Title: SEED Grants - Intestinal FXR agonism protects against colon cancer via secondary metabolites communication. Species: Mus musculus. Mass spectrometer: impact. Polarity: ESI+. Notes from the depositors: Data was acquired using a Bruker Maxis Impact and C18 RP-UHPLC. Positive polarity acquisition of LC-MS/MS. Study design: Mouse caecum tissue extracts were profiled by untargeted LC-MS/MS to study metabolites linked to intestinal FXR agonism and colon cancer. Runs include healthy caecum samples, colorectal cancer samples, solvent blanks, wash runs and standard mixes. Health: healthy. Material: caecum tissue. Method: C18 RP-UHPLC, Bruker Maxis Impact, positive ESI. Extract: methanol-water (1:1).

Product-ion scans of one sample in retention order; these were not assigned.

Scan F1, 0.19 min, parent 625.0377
**50-100%** 622.0288
**15-50%** 623.0306
**4-15%** 540.0061,477.9886,558.0171,541.0070
**0-4%** 475.9935,393.9707,455.9859,415.9727

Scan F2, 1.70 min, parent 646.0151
**50-100%** 644.0114
**4-15%** 644.1812,129.0884,646.0191,415.0166,246.1039,589.6937,390.9438,240.0674,260.1650

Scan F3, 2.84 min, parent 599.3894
**50-100%** 216.1248,599.3857
**15-50%** 298.2038,499.2935
**4-15%** 184.1723,242.1366,307.0992,230.1147,302.1959,338.1308

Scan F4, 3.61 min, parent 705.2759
**50-100%** 461.1680,443.1599
**15-50%** 578.2155,444.1601,560.2086,462.1749,463.1720
**4-15%** 579.2288,543.1735,677.2690

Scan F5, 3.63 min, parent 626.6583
**50-100%** 624.0328,623.0330
**4-15%** 625.0384,289.9494,417.9839,560.0091,542.0006,541.0284,415.9745,394.9733

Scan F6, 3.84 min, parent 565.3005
**50-100%** 344.1714,343.1645
**15-50%** 565.3033
**4-15%** 441.2177,345.1763,440.2131,468.2513,168.0778,346.1942,469.2563

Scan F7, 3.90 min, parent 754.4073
**50-100%** 754.4088
**4-15%** 655.2450,644.0110,276.0832,432.7026,501.1161,430.1895,188.0717,397.1170,751.3534

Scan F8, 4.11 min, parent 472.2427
**50-100%** 180.1024
**15-50%** 183.1033,347.1610,303.1679
**4-15%** 168.0691,181.1062,124.0741,348.1620,171.1137,185.1293

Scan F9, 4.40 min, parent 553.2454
**50-100%** 553.2433
**4-15%** 551.3330,175.1473,355.2586,511.2390,388.2172,189.0925,167.0241,536.2561,318.6728

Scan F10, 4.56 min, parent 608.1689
**50-100%** 608.1722
**15-50%** 549.1584,180.1020
**4-15%** 550.1593,303.1729,606.1812,593.1426,547.1591
**0-4%** 182.0794,533.1238

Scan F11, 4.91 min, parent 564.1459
**50-100%** 564.1439,505.1289
**15-50%** 506.1338
**4-15%** 562.1496,503.1427,507.1469,446.1127
**0-4%** 505.1928,167.0325,122.0616

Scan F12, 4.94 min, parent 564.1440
**50-100%** 564.1454,505.1312
**15-50%** 506.1338
**4-15%** 562.1531,507.1409,446.1202
**0-4%** 503.1326,447.1217,444.1199,164.9795

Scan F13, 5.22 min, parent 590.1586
**50-100%** 590.1602
**15-50%** 531.1478,532.1498
**4-15%** 588.1634
**0-4%** 533.1583,472.1350,529.1499,530.1541,180.1002,517.1340

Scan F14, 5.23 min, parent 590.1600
**50-100%** 590.1606,531.1468
**15-50%** 532.1501
**4-15%** 588.1672,529.1520
**0-4%** 472.1341,533.1577,530.1571

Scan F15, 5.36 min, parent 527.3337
**50-100%** 527.3367
**15-50%** 525.3101
**4-15%** 140.0659,375.1838,484.3374,110.0723,156.0901,512.3283,305.1730,266.2635

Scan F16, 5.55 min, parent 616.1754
**50-100%** 616.1760
**15-50%** 557.1639
**4-15%** 558.1647,614.1805
**0-4%** 555.1706,498.1520,559.1724,556.1750,499.1567

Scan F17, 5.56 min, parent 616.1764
**50-100%** 616.1762
**15-50%** 557.1631
**4-15%** 558.1655,614.1780
**0-4%** 559.1652,555.1665,498.1482,499.1561,556.1732,543.1564

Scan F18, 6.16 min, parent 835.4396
**50-100%** 379.0791,203.0488
**15-50%** 221.0588,439.3585,205.1940,397.0976,203.1742,177.1650
**4-15%** 393.3488,380.0775

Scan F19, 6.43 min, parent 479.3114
**50-100%** 479.3139
**15-50%** 433.2268,159.1177,289.9980
**4-15%** 97.0654,135.1222,386.1210,111.1157,252.0424,166.9868

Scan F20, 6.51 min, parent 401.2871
**50-100%** 401.2854
**15-50%** 296.2928,297.2992
**0-4%** 278.9737,77.9909,133.9687,327.1790,310.9781,190.9964,123.1143

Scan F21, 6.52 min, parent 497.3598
**50-100%** 497.3609
**15-50%** 184.0743,313.2710
**4-15%** 201.1690
**0-4%** 314.2763,173.0224,173.1340,285.2268,439.3651,325.2697

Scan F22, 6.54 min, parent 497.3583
**50-100%** 184.0722,497.3580
**4-15%** 313.2751,104.1093,185.0793,124.9985
**0-4%** 478.3297,258.1110,95.0862,189.1633

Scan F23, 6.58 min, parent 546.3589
**50-100%** 184.0725
**15-50%** 531.2995
**4-15%** 546.3585,136.1169,185.0762,104.1043,485.2527,93.0713,440.2983,88.0896

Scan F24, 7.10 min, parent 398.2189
**50-100%** 189.0051,355.1921,203.0213,174.9896,185.0115,215.0576
**15-50%** 191.0006,335.1660,337.1811,339.2224

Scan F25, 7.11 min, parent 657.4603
**50-100%** 355.1908
**15-50%** 339.1848,357.1927,337.1800,203.0204,289.0938,299.1134,271.0885
**4-15%** 301.1129,356.1948

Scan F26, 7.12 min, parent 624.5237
**50-100%** 622.0286
**15-50%** 323.2550
**4-15%** 540.0051,324.2579
**0-4%** 477.9881,455.9886,558.0173,475.9955,393.9694,541.0076

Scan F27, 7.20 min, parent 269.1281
**50-100%** 209.1070,202.0994
**15-50%** 201.0919,239.1187,218.1113,210.1113,216.1150,194.0827,196.0992,230.1147

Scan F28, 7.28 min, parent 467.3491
**50-100%** 467.3492
**15-50%** 155.0087
**4-15%** 98.9858,177.1618,321.2397
**0-4%** 107.0885,108.0908,149.1328,355.2050,210.1874

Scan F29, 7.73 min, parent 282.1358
**50-100%** 222.1153
**15-50%** 214.0997,215.1071,207.0932,208.0957,252.1233,226.8924
**4-15%** 243.1226,236.8777,231.1178

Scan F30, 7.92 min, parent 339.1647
**50-100%** 189.0058
**15-50%** 174.9899,170.9921,185.0077,337.2071,130.9996,191.0011,172.9888,158.9933,140.9834

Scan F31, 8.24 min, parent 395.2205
**50-100%** 174.9912,189.0047
**15-50%** 173.0083,367.2003,203.0209,199.0262,190.9994,131.0007,177.0029,176.9869

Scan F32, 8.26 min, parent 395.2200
**50-100%** 189.0049,174.9909
**15-50%** 177.0058,170.9951,149.0120,176.9849,191.0037,148.9651,313.1659,156.9805

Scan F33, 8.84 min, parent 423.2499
**50-100%** 189.0066,174.9883
**15-50%** 116.9804,191.0005,176.9865,173.0125,191.0211,148.9608,185.0100,170.9949

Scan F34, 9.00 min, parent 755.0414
**50-100%** 447.2919,389.2531,117.0915,505.3384,679.4637,313.2071,563.3676
**15-50%** 175.1289,448.3055,197.1219

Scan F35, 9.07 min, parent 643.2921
**50-100%** 643.2964
**4-15%** 510.1871,279.1149,454.1258
**0-4%** 284.8133,285.8257,363.1266,508.7645,133.0883,280.1296

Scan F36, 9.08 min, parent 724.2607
**50-100%** 683.2307
**15-50%** 685.2297,684.2349
**4-15%** 686.2375,667.2029,417.1054,447.2975
**0-4%** 117.0863,685.5057,448.2729

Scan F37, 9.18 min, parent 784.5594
**50-100%** 175.1310,389.2532,447.2936,233.1755
**15-50%** 563.3757,621.4146,390.2503,117.0907,737.5099,679.4518

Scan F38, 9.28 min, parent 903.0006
**50-100%** 175.1316,233.1746
**15-50%** 117.0925,291.2193,795.5416,186.1219,118.0953,853.5973
**4-15%** 621.4094,195.1483

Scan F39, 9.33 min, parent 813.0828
**50-100%** 117.0920,563.3775,175.1356,505.3374,331.2128,447.2908,389.2501,795.5464
**15-50%** 679.4711,233.1755

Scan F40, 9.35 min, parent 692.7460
**50-100%** 679.4600,117.0902,447.2932,389.2500,621.4166,505.3363,467.3114,554.3698,115.0764,175.1309

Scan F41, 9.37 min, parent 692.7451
**50-100%** 438.2856,563.3708,447.2945,389.2498,679.4675,496.3326,467.3084,525.3503,117.0885,233.1751

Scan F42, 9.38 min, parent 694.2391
**50-100%** 679.4532,389.2519,467.3069,563.3785,525.3541,505.3341,447.2908,621.4182,583.3922,554.3697

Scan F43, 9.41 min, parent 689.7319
**50-100%** 505.3336,679.4532,447.2955,621.4188,389.2515,175.1316,117.0889,525.3524,157.1219
**15-50%** 563.3754

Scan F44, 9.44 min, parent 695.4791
**50-100%** 695.4747,679.4609
**15-50%** 525.3508,621.4188,505.3352,447.2944,583.3931,389.2546,496.3280,409.2650

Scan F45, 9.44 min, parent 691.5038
**50-100%** 563.3752,447.2947,679.4603,505.3311,621.4216,496.3307,583.3917,438.2896
**15-50%** 554.3691,389.2534

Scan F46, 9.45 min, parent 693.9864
**50-100%** 496.3307,505.3362,679.4648,409.2680,175.1326,467.3113,563.3812,117.0898,438.2900,389.2533

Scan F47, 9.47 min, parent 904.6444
**50-100%** 117.0902,233.1727,175.1317
**15-50%** 115.0759,157.1192,853.5882,291.2162,795.5527,158.1311,313.2044

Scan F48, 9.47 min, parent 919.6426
**50-100%** 919.6354
**15-50%** 175.1317,233.1755,621.4169,438.2872,525.3451,117.0909,641.9392,496.3283,583.3868

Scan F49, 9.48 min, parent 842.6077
**50-100%** 389.2528,447.2898,505.3331,563.3773,175.1340,117.0916,679.4619,795.5487,737.4974,313.2003

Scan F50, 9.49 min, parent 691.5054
**50-100%** 447.2922,679.4586,438.2895,389.2500,525.3466,505.3358,175.1323,621.4153,467.3060,554.3678

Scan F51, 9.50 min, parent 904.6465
**50-100%** 175.1331,117.0909,233.1747
**15-50%** 157.1240,447.2961,505.3326,291.2197,215.1657
**4-15%** 853.5818,487.3248

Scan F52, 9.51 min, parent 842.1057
**50-100%** 389.2541,563.3736,175.1391,505.3315,737.5150,621.4182,447.2907,115.0757,795.5370,679.4536

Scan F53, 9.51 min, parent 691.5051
**50-100%** 447.2950,679.4586,505.3405,621.4207,496.3290,438.2894,563.3765,467.3092,117.0912,554.3721

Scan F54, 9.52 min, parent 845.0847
**50-100%** 845.0881
**15-50%** 505.3370,175.1329,117.0891
**4-15%** 737.5019,447.2901,563.3749,621.4213,157.1232,680.4590

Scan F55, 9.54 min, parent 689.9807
**50-100%** 505.3360,447.2940,621.4161,563.3771,679.4631,175.1321,525.3478,438.2903,389.2495,409.2658

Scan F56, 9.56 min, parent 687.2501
**50-100%** 505.3352,389.2520,175.1346,563.3766,233.1748,447.2920,525.3521,679.4620
**15-50%** 496.3298,621.4190

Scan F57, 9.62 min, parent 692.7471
**50-100%** 447.2924,505.3333,679.4609,496.3300,563.3752,554.3723,525.3483,438.2884,389.2512,467.8151

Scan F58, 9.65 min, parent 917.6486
**50-100%** 447.2928,438.2871,233.1743,175.1328,496.3313,737.5033,525.3474,505.3333,117.0913,795.5435

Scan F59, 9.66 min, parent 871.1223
**50-100%** 447.2918,505.3353,795.5438,621.4183,563.3782,175.1336,679.4666
**15-50%** 389.2525,737.5009,117.0902

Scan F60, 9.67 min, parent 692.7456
**50-100%** 679.4569,447.2922,505.3344,525.3506,621.4207,563.3757,389.2501,438.2908,554.3717,409.2654

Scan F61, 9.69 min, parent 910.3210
**50-100%** 117.0905,175.1336,233.1746,447.2950
**15-50%** 115.0742,389.2527,795.5463,291.2158,563.3760,853.5817

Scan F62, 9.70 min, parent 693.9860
**50-100%** 679.4586,563.3754,447.2919,467.3102,438.2863,496.3284,505.3335,525.3531,621.4197,554.3720

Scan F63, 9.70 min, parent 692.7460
**50-100%** 679.4588,505.3352,563.3770,438.2900,447.2925,389.2503
**15-50%** 525.3525,554.3671,525.8528,612.4083

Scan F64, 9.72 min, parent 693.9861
**50-100%** 679.4573,447.2912,438.2882,525.3530,621.4152,467.3067,389.2502,563.3732,554.3723,505.3353

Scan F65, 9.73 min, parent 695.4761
**50-100%** 695.4752
**15-50%** 447.2922,525.3491,679.4598,496.3277,563.3751,554.3765,389.2504,505.3350,621.4188

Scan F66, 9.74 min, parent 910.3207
**50-100%** 175.1330,117.0900
**15-50%** 233.1766,621.4143,679.4552,447.2946,291.2154,737.5081,795.5485,115.0767

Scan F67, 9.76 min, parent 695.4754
**50-100%** 695.4747
**15-50%** 467.3087,679.4636,496.3292,505.3366,447.2909,438.2874,389.2503,525.3484,621.4198

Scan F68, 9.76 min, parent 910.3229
**50-100%** 233.1749,117.0908,175.1336
**15-50%** 157.1215,467.3037,291.2157,679.4567,115.0762,738.4998,853.5829

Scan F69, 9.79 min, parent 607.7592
**50-100%** 447.2926
**15-50%** 505.3383,563.3734,331.2071,389.2489,117.0901,448.2961,506.3327,467.3088,351.2239

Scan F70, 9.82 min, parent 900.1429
**50-100%** 117.0909,175.1338,563.3790,679.4640,621.4214,233.1754,505.3365
**15-50%** 737.5046,795.5329,389.2541

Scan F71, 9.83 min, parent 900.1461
**50-100%** 175.1324,117.0890
**15-50%** 233.1748,505.3327,447.2933,621.4207,563.3826,389.2471,186.1218,897.8348

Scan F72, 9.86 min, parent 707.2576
**50-100%** 175.1316,447.2916,496.3299,117.0916,679.4589,389.2508
**15-50%** 409.2680,233.1741,505.3354,554.3708

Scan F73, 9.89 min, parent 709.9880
**50-100%** 709.9863,505.3361
**15-50%** 175.1331,467.3052,554.3719,554.8762,525.3474,583.8947,679.4535,447.2933

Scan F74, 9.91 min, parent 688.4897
**50-100%** 505.3328,447.2930,389.2485,679.4568,563.3765,621.4186,175.1312,467.3145,409.2656,190.9008

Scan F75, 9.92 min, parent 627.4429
**50-100%** 389.2489,621.4145,563.3730,554.8798,447.2875,233.1762,516.3421,175.1316
**15-50%** 505.3279,176.1337

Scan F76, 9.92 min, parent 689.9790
**50-100%** 175.1325,505.3357,679.4597,563.3784,389.2519,447.2906,496.3303,621.4194,525.3528,554.3723

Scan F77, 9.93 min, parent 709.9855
**50-100%** 709.9853
**15-50%** 679.4585,438.2851,583.3908,447.2936,554.3738,496.3268,467.3078,389.2523,583.8926

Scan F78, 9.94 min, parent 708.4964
**50-100%** 447.2898,621.4197,563.3743,389.2516,505.3334,117.0911,438.2845,496.3288,409.2655,679.4594

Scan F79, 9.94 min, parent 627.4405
**50-100%** 389.2448,563.3793,447.2892,331.2080,621.4150,505.3324,117.0910
**15-50%** 438.2856,197.1149,622.4310

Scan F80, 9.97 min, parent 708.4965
**50-100%** 679.4626,438.2878,467.3094,175.1348,621.4175,583.3931,554.3726,505.3330,389.2526,447.2931

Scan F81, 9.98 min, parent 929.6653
**50-100%** 175.1316,563.3718,795.5519,157.1214,621.4223,679.4526,505.3362,233.1757,853.5906,447.2901

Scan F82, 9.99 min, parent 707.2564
**50-100%** 447.2922,505.3332,438.2903,525.3494,389.2516,621.4147,679.4634,467.3108,583.3918,554.3717

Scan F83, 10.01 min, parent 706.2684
**50-100%** 447.2910,117.0909,409.2671,438.2877,679.4558,583.3931,563.3810,175.1327,621.4160,505.3333

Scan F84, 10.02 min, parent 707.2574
**50-100%** 447.2932,117.0909,554.3696,389.2528,505.3342,380.2462,233.1737,679.4597,438.2867,621.4176

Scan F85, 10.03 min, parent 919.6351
**50-100%** 919.6382
**15-50%** 554.3730,853.5789,389.2538,911.6272,621.4188,409.2675,447.2933,737.5094,438.2890

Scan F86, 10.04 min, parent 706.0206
**50-100%** 447.2925,583.3928,389.2517,175.1341,496.3300,679.4573,438.2885,505.3351,467.3083,621.4169

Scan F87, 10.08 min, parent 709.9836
**50-100%** 709.9847
**15-50%** 496.3304,447.2921,621.4190,505.3344,467.3082,679.4611,175.1329,554.3704,389.2519

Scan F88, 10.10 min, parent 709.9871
**50-100%** 709.9828
**15-50%** 467.3073,554.3709,679.4614,505.3354,583.3923,389.2495,563.3776,409.2677,621.4202

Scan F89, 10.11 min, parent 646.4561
**50-100%** 563.3806,505.3360,447.2919,621.4154,389.2523
**15-50%** 467.3116,506.3331,255.1520,390.2566,292.1824

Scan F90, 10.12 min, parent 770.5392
**50-100%** 679.4589,768.2650,737.5034,563.3751,768.7729,621.4189,768.5241
**15-50%** 505.3332,438.2889,768.0258

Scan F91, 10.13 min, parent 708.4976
**50-100%** 447.2906,679.4602,389.2546,525.3521,563.3787,496.3303,505.3343,621.4173,438.2897,409.2667

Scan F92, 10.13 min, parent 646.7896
**50-100%** 505.3372,621.4269,447.2950,563.3873,175.1367,389.2507,313.1963,437.2794
**15-50%** 448.2986,496.3232

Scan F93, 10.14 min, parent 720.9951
**50-100%** 720.9905
**15-50%** 679.4573,438.2855,496.3310,431.2768,665.4526,389.2535,525.3526,117.0911,692.9705

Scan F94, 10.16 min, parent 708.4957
**50-100%** 438.2896,409.2682,467.3090,679.4631,447.2945,621.4158,525.3505,496.3312,175.1319,554.3694

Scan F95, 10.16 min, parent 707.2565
**50-100%** 447.2921,505.3362,438.2854,525.3497,679.4620,563.3764,554.3683,467.3078,496.3288,583.3930

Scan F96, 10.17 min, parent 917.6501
**50-100%** 117.0903,175.1319,525.3498,447.2933,496.3272,233.1733,853.5845,563.3786,505.3313,157.1207

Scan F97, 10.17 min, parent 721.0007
**50-100%** 720.9902
**15-50%** 679.4626,496.3271,554.3702,605.4082,460.8028,525.3502,409.2664,175.1316,460.2956

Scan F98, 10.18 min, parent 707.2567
**50-100%** 447.2930,467.3101,496.3287,438.2879,679.4602,554.3707,505.3357,563.3752,409.2671,525.3503

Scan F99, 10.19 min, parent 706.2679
**50-100%** 496.3284,447.2934,679.4631,563.3776,467.3080,621.4186,438.2858,505.3340,409.2667,389.2509

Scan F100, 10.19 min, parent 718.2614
**50-100%** 117.0910,389.2516,175.1312,554.3744,605.4062,505.3322,525.3478,431.2825,409.2681,621.4265
